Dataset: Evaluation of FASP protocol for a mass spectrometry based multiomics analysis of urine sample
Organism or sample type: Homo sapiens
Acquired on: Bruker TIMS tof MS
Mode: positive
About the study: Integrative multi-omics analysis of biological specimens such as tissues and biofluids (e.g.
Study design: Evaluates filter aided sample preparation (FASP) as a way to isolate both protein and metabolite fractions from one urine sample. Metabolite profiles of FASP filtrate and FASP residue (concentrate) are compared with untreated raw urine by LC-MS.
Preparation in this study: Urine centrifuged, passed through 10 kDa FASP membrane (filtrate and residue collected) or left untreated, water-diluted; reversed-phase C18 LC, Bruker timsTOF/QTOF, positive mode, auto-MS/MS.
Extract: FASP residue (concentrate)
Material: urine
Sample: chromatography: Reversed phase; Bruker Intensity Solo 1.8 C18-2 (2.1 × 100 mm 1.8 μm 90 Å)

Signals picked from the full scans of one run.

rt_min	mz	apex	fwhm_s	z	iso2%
0.05	301.210	4.0e4	0	1	-
0.05	329.241	3.1e4	0	1	-
0.05	409.161	3.1e4	1	1	5
0.05	685.433	2.0e4	1	1	11
0.05	270.977	2.0e4	4	1	-
0.05	393.296	1.6e4	1	1	-
0.05	301.140	1.4e4	1	1	-
0.05	369.197	1.2e4	1	1	-
0.05	331.223	1.2e4	1	1	-
0.05	360.322	5.4e4	1	1	3
0.05	437.185	2.6e4	1	1	-
0.05	413.265	2.0e4	1	1	5
0.05	375.249	2.0e4	1	1	5
0.05	465.216	1.4e4	1	1	-
0.05	641.146	1.3e4	1	1	-
0.05	245.135	1.1e5	2	-	-
0.05	289.161	7.1e4	2	1	2
0.05	294.938	3.8e4	3	-	-
0.06	362.925	2.1e5	3	-	-
0.06	158.963	7.3e4	3	-	-
0.06	246.139	1.3e4	2	-	-
0.06	702.861	1.1e5	3	-	-
0.06	498.899	1.0e5	3	1	4
0.06	906.822	4.7e4	3	1	-
0.06	974.809	3.1e4	3	1	-
0.06	872.828	3.0e4	3	-	-
0.06	940.815	2.1e4	3	-	-
0.06	226.951	4.7e5	3	1	-
0.06	430.912	2.1e5	3	-	-
0.06	90.976	1.7e5	2	1	-
0.06	566.886	1.1e5	3	1	4
0.06	634.874	8.7e4	3	1	5
0.06	770.848	8.0e4	3	1	4
0.06	1042.796	2.3e4	3	1	-
0.06	1008.803	1.6e4	3	-	-
0.06	703.864	1.2e4	3	1	-
0.06	736.854	2.1e4	3	1	-
0.06	838.835	7.5e4	3	-	-
0.06	363.928	1.5e4	3	-	-
0.07	804.841	3.2e4	3	-	-
